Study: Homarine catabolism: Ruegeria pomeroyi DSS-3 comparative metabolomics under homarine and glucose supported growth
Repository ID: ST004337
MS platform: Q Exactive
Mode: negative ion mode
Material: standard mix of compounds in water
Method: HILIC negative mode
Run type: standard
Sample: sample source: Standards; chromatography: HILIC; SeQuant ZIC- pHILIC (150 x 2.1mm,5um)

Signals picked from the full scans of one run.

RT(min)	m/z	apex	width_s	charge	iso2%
16.78	258.9441	4.6e4	7	-	-
16.83	122.0348	2.8e5	14	-	-
16.83	158.0715	4.4e4	19	-	-
16.84	216.0885	1.1e5	7	-	-
16.84	160.0507	1.1e5	8	-	-
16.84	146.0349	9.8e4	33	-	-
16.84	133.0396	9.7e4	11	-	-
16.84	204.0886	5.2e4	14	-	-
16.84	107.0370	4.7e4	14	-	-
16.84	176.0458	4.0e4	20	-	-
16.86	122.0237	3.7e4	13	-	-
16.89	174.0664	6.2e4	31	-	-
16.89	205.0725	5.8e4	32	-	-
16.89	243.0996	4.9e4	8	-	-
16.89	132.0192	4.3e4	32	-	-
16.91	149.0540	4.4e4	14	-	-
16.91	61.0086	4.0e4	8	-	-
16.92	128.0091	4.1e4	24	-	-
16.94	165.0185	5.0e4	9	-	-
16.95	96.9588	3.5e5	20	-	-
16.95	61.0165	5.3e4	8	-	-
16.95	112.0391	4.9e4	46	-	-
16.97	76.0027	4.5e4	8	-	-
16.98	214.0810	9.5e4	17	-	-
17.01	82.9597	4.5e4	33	-	-
17.05	61.0257	6.3e4	7	-	-
17.09	122.0348	2.5e5	14	-	-
17.11	61.0167	1.1e5	7	-	-
17.12	246.9298	5.0e4	27	-	-
17.14	232.9240	4.1e4	25	-	-
17.15	179.0567	4.7e4	39	-	-
17.15	176.0459	3.8e4	21	-	-
17.15	230.1043	3.7e4	6	-	-
17.17	61.0267	4.2e4	8	-	-
17.17	95.0602	4.0e4	9	-	-
17.17	258.9441	3.9e4	33	-	-
17.17	157.0112	3.9e4	26	-	-
17.19	76.9868	5.6e4	26	-	-
17.19	137.0458	5.5e4	8	-	-
17.20	75.0075	3.3e5	12	-	-
17.25	61.0360	6.7e4	21	-	-
17.29	115.0137	3.8e4	6	-	-
17.29	94.0034	3.7e4	21	-	-
17.31	185.0824	4.5e4	5	-	-
17.31	89.0132	4.2e4	27	-	-
17.33	61.0024	1.0e5	6	-	-
17.33	116.0192	3.7e4	36	-	-
17.36	156.9388	3.8e4	35	-	-
17.37	96.9588	3.4e5	10	-	-
17.37	157.0861	4.6e4	38	-	-
17.37	151.0503	4.5e4	21	-	-
17.37	183.0669	3.7e4	6	-	-
17.40	61.0260	5.4e4	20	-	-
17.40	154.0613	4.7e4	18	-	-
17.40	61.0267	4.5e4	9	-	-
17.40	203.0567	3.8e4	12	-	-
17.42	249.1454	1.2e5	21	-	-
17.42	138.0186	8.1e4	57	-	-
17.43	61.0169	9.8e4	6	-	-
17.45	61.0359	1.1e5	27	-	-
17.45	187.1445	9.1e4	19	-	-
17.48	128.0705	1.1e5	15	-	-
17.51	115.0025	3.9e4	11	-	-
17.53	130.0499	4.3e4	18	-	-
17.53	173.9566	4.2e4	37	-	-
17.54	191.0932	6.1e4	14	-	-
17.54	156.0557	4.0e4	25	-	-
17.56	101.0232	2.2e5	128	-	-
17.56	93.0333	1.9e5	43	-	-
17.56	210.0589	1.8e5	16	-	-
17.56	92.0493	1.1e5	20	-	-
17.56	61.0164	9.5e4	4	-	-
17.56	93.0190	6.2e4	6	-	-
17.56	68.0241	5.9e4	13	-	-
17.56	283.6373	5.3e4	35	-	-
17.56	183.0669	5.1e4	17	-	-
17.56	225.0888	5.0e4	12	-	-
17.56	193.0723	4.8e4	11	-	-
17.56	176.0569	4.4e4	17	-	-
17.56	171.1017	4.4e4	15	-	-
17.56	126.0297	3.9e4	13	-	-
17.56	99.0075	3.7e4	6	-	-
17.57	61.0006	3.0e5	49	-	-
17.57	61.1153	2.0e5	22	-	-
17.57	214.0812	1.7e5	34	-	-
17.57	141.0005	8.5e4	42	-	-
17.57	82.9597	6.2e4	17	-	-
17.57	226.8154	4.6e4	9	-	-
17.59	215.0737	1.8e5	43	-	-
17.59	214.0795	1.4e5	28	-	-
17.60	135.0666	5.2e4	6	-	-
17.60	200.0936	5.1e4	14	-	-
17.60	176.0821	4.0e4	5	-	-
17.60	123.9747	3.7e4	30	-	-
17.62	76.9901	2.4e5	464	-	-
17.62	157.0111	6.6e4	23	-	-
17.62	203.0932	6.3e4	11	-	-
17.62	205.0725	4.4e4	24	-	-
17.62	151.0504	3.9e4	13	-	-
17.63	227.2014	4.9e4	50	-	-
17.63	173.9566	3.7e4	14	-	-
17.65	184.0067	9.6e4	27	-	-
17.65	191.0568	8.0e4	8	-	-
17.65	112.0391	5.8e4	6	-	-
17.65	146.0543	5.6e4	15	-	-
17.65	143.0704	5.1e4	19	-	-
17.65	94.0034	4.7e4	15	-	-
17.65	228.0886	4.1e4	30	-	-
17.65	135.0189	4.1e4	14	-	-
17.66	96.9589	3.6e5	64	-	-
17.66	226.8187	4.4e4	11	-	-
17.66	232.9241	4.4e4	8	-	-
17.68	133.0131	4.2e4	58	-	-
17.70	226.0540	1.6e5	30	-	-
17.70	61.0143	7.1e4	31	-	-
17.70	144.9745	4.3e4	13	-	-
17.71	132.9832	3.4e5	51	-	-
17.73	112.9980	1.2e5	32	-	-
17.73	235.1210	4.4e4	39	-	-
17.74	80.0105	5.1e4	39	-	-
17.74	134.0461	5.0e4	28	-	-
17.76	88.0028	1.5e5	99	-	-
17.76	226.8135	4.8e4	57	-	-
17.77	61.0262	5.7e4	35	-	-
17.77	171.1018	5.0e4	11	-	-
17.77	96.9836	4.3e4	27	-	-
17.80	61.0168	1.2e5	15	-	-
17.80	227.2012	5.0e4	22	-	-
17.82	103.0388	5.9e4	58	-	-
17.83	115.0753	2.2e5	351	-	-
17.85	72.9918	5.0e4	10	-	-
17.85	338.8956	4.7e4	8	-	-
17.86	156.9387	4.0e4	18	-	-
17.86	115.0057	3.8e4	13	-	-
17.88	140.9645	1.9e5	508	1	-
17.88	154.0612	4.4e4	11	-	-
17.91	280.9052	6.0e4	111	-	-
17.91	171.1382	5.2e4	44	-	-
17.91	257.9473	3.7e4	13	-	-
17.91	222.9295	3.7e4	6	-	-
17.93	76.0027	4.9e4	12	-	-
17.96	61.0012	1.9e5	6	-	-
17.97	232.9239	4.0e4	19	-	-
18.02	156.9422	1.2e5	52	-	-
18.02	82.0479	3.8e4	19	-	-
18.04	61.0158	8.4e4	13	-	-
18.05	322.9183	5.7e4	46	-	-
18.05	141.0295	5.2e4	21	-	-
18.05	71.0125	4.7e4	10	-	-
18.05	173.9566	4.2e4	8	-	-
18.07	117.0909	5.3e4	150	-	-
18.07	155.0352	4.7e4	14	-	-
18.07	148.0618	4.7e4	19	-	-
18.10	74.0235	1.4e5	92	-	-
18.10	108.0555	9.4e4	44	-	-
18.10	180.0771	6.8e4	16	-	-
18.10	172.0507	4.9e4	13	-	-
18.10	196.0622	4.6e4	24	-	-
18.10	187.0733	3.8e4	11	-	-
18.10	112.0504	3.8e4	24	-	-
18.11	123.0552	3.5e5	20	-	-
18.11	133.0508	3.5e5	16	-	-
18.11	124.0505	3.5e5	14	-	-
18.11	82.0398	3.2e5	47	-	-
18.11	98.0235	2.7e5	115	-	-
18.11	137.0346	2.0e5	42	-	-
18.11	173.0460	1.6e5	16	-	-
18.11	113.0344	1.5e5	16	-	-
18.11	140.0455	1.5e5	16	-	-
18.11	190.0727	1.5e5	12	-	-
18.11	138.0298	1.5e5	13	-	-
18.11	134.0713	1.3e5	13	-	-
18.11	120.0192	1.3e5	11	-	-
18.11	184.0621	1.2e5	12	-	-
18.11	200.0936	1.2e5	12	-	-
18.11	150.0299	1.1e5	10	-	-
18.11	174.0665	1.1e5	13	-	-
18.11	135.0302	1.0e5	18	-	-
18.11	160.0619	9.7e4	13	-	-
18.11	137.0458	9.5e4	11	-	-
18.11	210.0781	9.4e4	27	-	-
18.11	135.0665	9.0e4	18	-	-
18.11	183.0669	8.6e4	18	-	-
18.11	110.0235	8.1e4	14	-	-
18.11	174.0776	7.7e4	17	-	-
18.11	230.1044	7.5e4	12	-	-
18.11	79.0289	7.0e4	12	-	-
18.11	176.0458	6.7e4	20	-	-
18.11	142.0400	6.7e4	31	-	-
18.11	159.0303	6.2e4	22	-	-
18.11	143.0353	6.1e4	6	-	-
18.11	207.0881	6.1e4	17	-	-
18.11	155.0453	6.0e4	11	-	-
18.11	176.0821	5.8e4	21	-	-
18.11	329.0303	5.4e4	13	-	-
18.11	162.0299	5.3e4	13	-	-
18.11	135.0189	5.3e4	29	-	-
18.11	243.0999	5.3e4	13	-	-
18.11	117.0446	5.2e4	21	-	-
18.11	149.0539	5.2e4	49	-	-
18.11	199.0732	4.8e4	9	-	-
18.11	229.0840	4.7e4	14	-	-
18.11	137.0710	4.5e4	9	-	-
18.11	220.0835	4.3e4	7	-	-
18.11	201.0888	4.2e4	14	-	-
18.11	239.1047	4.1e4	15	-	-
18.11	168.0771	4.1e4	20	-	-
18.11	96.0442	3.7e4	6	-	-
18.13	156.0558	7.2e4	12	-	-
18.13	61.0260	4.1e4	11	-	-
18.14	214.0813	1.2e5	10	-	-
18.14	165.0407	6.3e4	11	-	-
18.14	169.0510	4.8e4	21	-	-
18.14	167.0566	4.0e4	18	-	-
18.14	215.0682	3.8e4	14	-	-
18.14	156.0405	3.7e4	10	-	-
18.16	108.0191	2.5e5	17	-	-
18.16	111.0552	2.4e5	35	-	-
18.16	186.0777	2.2e5	20	-	-
18.16	146.0714	1.4e5	19	-	-
18.16	116.0242	1.3e5	12	-	-
18.16	213.0886	7.8e4	10	-	-
18.16	176.0569	6.1e4	15	-	-
18.16	149.0347	4.8e4	19	-	-
18.16	123.0300	4.7e4	7	-	-
18.16	178.0726	4.3e4	11	-	-
18.16	237.0891	4.3e4	19	-	-
18.16	99.0551	4.2e4	18	-	-
18.16	182.0562	3.9e4	7	-	-
18.16	188.0934	3.9e4	14	-	-
18.16	192.0771	3.9e4	7	-	-
18.18	121.0396	2.7e5	18	-	-
18.18	93.0082	1.9e5	10	-	-
18.18	90.0085	1.9e5	13	-	-
18.18	202.0728	1.8e5	17	-	-
18.18	172.0620	1.6e5	17	-	-
18.18	146.0350	1.6e5	12	-	-
18.18	61.0167	1.1e5	11	-	-
18.18	179.0567	9.3e4	19	-	-
18.18	164.0820	9.3e4	9	-	-
18.18	200.0572	8.2e4	10	-	-
18.18	158.0463	7.2e4	49	-	-
18.18	147.0302	6.9e4	17	-	-
18.18	199.0619	6.3e4	8	-	-
18.18	203.0568	5.8e4	36	-	-
18.18	158.0714	5.6e4	18	-	-
18.18	115.0137	5.6e4	31	-	-
18.18	226.0730	5.2e4	8	-	-
18.18	232.0836	5.1e4	31	-	-
18.18	255.0999	5.1e4	13	-	-
18.18	218.0680	4.8e4	11	-	-
18.18	240.0889	4.7e4	9	-	-
18.18	153.0296	3.9e4	21	-	-
18.18	197.0828	3.8e4	6	-	-
18.18	167.0453	3.8e4	7	-	-
18.21	95.0602	5.0e4	59	-	-
18.24	207.9525	4.0e4	5	-	-
18.24	173.9768	4.0e4	42	-	-
18.33	126.9039	4.1e4	40	-	-
18.33	80.0105	3.9e4	11	-	-
18.33	137.0539	3.7e4	13	-	-
18.35	61.0015	1.2e5	7	-	-
18.35	185.0461	6.1e4	10	-	-
18.35	241.0840	5.1e4	35	-	-
18.35	115.0289	4.4e4	15	-	-
18.35	218.0681	4.3e4	15	-	-
18.36	99.0551	4.1e4	8	-	-
18.38	134.0460	5.2e4	37	-	-
18.38	169.0511	4.1e4	18	-	-
18.39	61.0167	1.0e5	8	-	-
18.39	230.1044	5.5e4	20	-	-
18.39	133.0132	3.7e4	8	-	-
18.41	196.0622	6.0e4	35	-	-
18.41	207.9528	4.0e4	6	-	-
18.41	149.0823	4.0e4	7	-	-
18.41	229.0840	3.7e4	15	-	-
18.43	258.9440	3.8e4	16	-	-
18.44	75.0075	3.5e5	12	-	-
18.44	214.0805	9.4e4	21	-	-
18.44	149.0347	4.5e4	12	-	-
18.44	137.0709	4.3e4	5	-	-
18.44	143.0353	3.6e4	20	-	-
18.46	85.0394	5.5e4	47	-	-
18.46	243.0999	5.5e4	8	-	-
18.46	150.9585	5.2e4	28	-	-
18.46	115.0501	5.0e4	20	-	-
18.46	122.0712	4.0e4	34	-	-
18.46	94.0398	3.9e4	22	-	-
18.47	61.0259	5.5e4	26	-	-
18.47	226.0730	4.1e4	13	-	-
18.47	230.0680	3.7e4	13	-	-
18.47	149.9617	3.7e4	14	-	-
18.49	73.0157	4.0e4	12	-	-
18.49	156.9387	3.7e4	28	-	-
18.52	146.0237	3.8e4	23	-	-
18.52	105.9347	3.7e4	9	-	-
18.53	123.0300	3.9e4	16	-	-
18.53	167.0566	3.7e4	15	-	-
18.55	115.0024	5.3e4	17	-	-
18.60	96.9589	2.5e5	54	-	-
18.60	257.9472	4.3e4	15	-	-
18.60	241.0840	4.2e4	6	-	-
18.63	153.0295	5.9e4	22	-	-
18.63	199.0732	4.2e4	26	-	-
18.63	79.0289	3.9e4	21	-	-
18.63	148.0618	3.8e4	22	-	-
18.64	136.9390	4.0e4	25	-	-
18.66	75.0075	3.3e5	189	-	-
18.66	200.0572	5.4e4	7	-	-
18.67	226.0731	3.8e4	8	-	-
18.69	229.0840	4.3e4	19	-	-
18.69	322.9184	3.9e4	44	-	-
18.71	168.0770	4.5e4	29	-	-
18.72	237.0891	4.1e4	28	-	-
18.75	112.0140	4.3e4	63	-	-
18.77	61.0168	1.1e5	8	-	-
18.77	141.0659	6.1e4	24	-	-
18.77	244.0838	4.1e4	12	-	-
18.77	258.9207	3.7e4	9	-	-
18.78	226.8137	4.3e4	12	-	-
18.78	96.9836	4.1e4	13	-	-
18.80	61.0263	5.2e4	39	-	-
18.80	255.0999	5.0e4	27	-	-
18.80	105.9347	4.2e4	12	-	-
18.81	213.0736	1.3e5	16	-	-
18.81	230.1044	5.8e4	7	-	-
18.83	176.0821	5.4e4	36	-	-
18.85	159.0303	4.4e4	9	-	-
18.89	232.9242	4.2e4	17	-	-
18.89	218.0680	3.7e4	22	-	-
18.92	258.9207	3.8e4	13	-	-
18.94	71.0125	4.3e4	10	-	-
18.94	155.0453	3.9e4	7	-	-
18.94	82.9597	3.7e4	14	-	-
18.96	82.0398	2.6e5	23	-	-
18.96	61.0269	6.2e4	26	-	-
18.96	246.9299	4.5e4	11	-	-
18.96	147.0554	4.3e4	9	-	-
18.96	156.9388	4.3e4	14	-	-
18.96	235.1208	4.1e4	7	-	-
18.97	61.0169	1.2e5	8	-	-
18.97	146.0237	4.3e4	13	-	-
18.97	96.9836	3.7e4	17	-	-
19.00	200.0573	6.4e4	21	-	-
19.00	107.0368	5.0e4	16	-	-
19.00	211.0732	4.4e4	67	-	-
19.00	103.0388	4.1e4	21	-	-
19.02	137.0539	4.9e4	25	-	-
19.02	143.0702	4.1e4	12	-	-
19.02	149.0346	4.0e4	8	-	-
19.02	172.0508	3.7e4	11	-	-
19.03	123.0301	4.4e4	22	-	-
19.03	241.0840	4.2e4	10	-	-
19.05	165.0185	4.6e4	34	-	-
19.06	61.0167	7.5e4	6	-	-
19.08	225.0890	7.3e4	26	-	-
19.08	134.0460	5.1e4	28	-	-
19.08	153.0296	4.7e4	19	-	-
19.08	229.0841	4.1e4	12	-	-
19.08	123.0381	3.9e4	21	-	-
19.10	338.8951	3.8e4	53	-	-
19.11	205.0725	8.8e4	42	-	-
19.11	190.0616	4.6e4	14	-	-
19.14	61.0167	9.7e4	12	-	-
19.14	167.0567	4.3e4	10	-	-
19.16	214.0805	1.2e5	40	-	-
19.17	214.9332	8.5e4	6	-	-
19.17	155.0453	4.9e4	10	-	-
19.17	97.0031	4.5e4	17	-	-
19.19	132.0193	5.9e4	42	-	-
19.19	232.9240	4.7e4	7	-	-
19.19	246.9298	4.2e4	12	-	-
19.19	122.0236	4.0e4	23	-	-
19.20	162.0776	6.3e4	106	-	-
19.20	243.0998	5.6e4	56	-	-
19.20	168.0405	5.5e4	11	-	-
19.20	149.0540	4.4e4	22	-	-
19.20	207.0881	4.0e4	31	-	-
19.22	66.0085	3.2e5	21	-	-
19.22	125.0345	2.1e5	64	-	-
19.22	96.0078	1.5e5	27	-	-
19.22	61.0024	9.9e4	7	-	-
19.22	174.0777	6.4e4	32	-	-
19.22	112.0140	5.5e4	6	-	-
19.22	159.0303	5.2e4	78	-	-
19.22	115.0501	4.9e4	14	-	-
19.22	168.0770	4.4e4	33	-	-
19.22	117.0446	4.3e4	16	-	-
19.22	115.0024	4.2e4	46	-	-
19.22	182.0563	4.2e4	33	-	-
19.25	71.0126	5.5e4	20	-	-
19.27	214.0804	1.1e5	17	-	-
19.27	61.0140	6.0e4	18	-	-
19.27	116.0192	4.9e4	58	-	-
19.27	226.8105	4.7e4	37	-	-
19.28	157.0112	4.0e4	9	-	-
19.30	101.0232	2.0e5	141	-	-
19.30	114.0184	1.6e5	53	-	-
19.30	198.0779	1.4e5	81	-	-
19.30	99.0551	5.6e4	51	-	-
